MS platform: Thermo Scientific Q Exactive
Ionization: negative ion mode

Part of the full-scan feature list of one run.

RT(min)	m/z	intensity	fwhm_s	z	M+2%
15.67	358.887	3.6e4	22	-	-
15.68	135.045	1.1e5	8	-	-
15.72	96.939	1.2e5	5	-	-
15.72	154.941	5.8e4	12	-	-
15.72	145.098	4.4e4	10	-	-
15.72	83.050	2.9e4	8	-	-
15.73	140.964	1.2e5	12	-	-
15.73	299.202	7.2e4	18	-	-
15.73	303.233	6.2e4	26	-	-
15.73	301.217	5.4e4	40	-	-
15.73	139.020	4.3e4	18	-	-
15.73	279.233	3.7e4	22	-	-
15.74	156.998	2.0e5	11	-	-
15.74	200.943	1.1e5	89	-	-
15.75	97.000	1.3e5	6	-	-
15.75	155.064	6.1e4	8	-	-
15.75	191.106	3.4e4	6	-	-
15.76	117.056	3.2e5	2	-	-
15.76	124.052	2.7e5	2	-	-
15.76	131.071	2.0e5	6	-	-
15.76	116.035	2.0e5	2	-	-
15.76	293.176	1.7e5	2	-	-
15.76	105.017	1.6e5	2	-	-
15.76	224.166	1.6e5	2	-	-
15.76	113.061	1.5e5	6	-	-
15.76	92.034	1.5e5	4	-	-
15.76	99.045	1.5e5	2	-	-
15.76	135.051	1.5e5	5	1	-
15.76	346.260	1.4e5	2	-	-
15.76	112.041	1.3e5	5	-	-
15.76	124.040	1.3e5	2	-	-
15.76	118.051	1.3e5	2	-	-
15.76	145.087	1.2e5	5	-	-
15.76	165.078	1.2e5	2	-	-
15.76	269.212	1.2e5	4	-	-
15.76	150.056	1.1e5	6	-	-
15.76	164.072	1.0e5	6	-	-
15.76	213.150	1.0e5	4	-	-
15.76	137.036	1.0e5	6	-	-
15.76	352.213	1.0e5	2	-	-
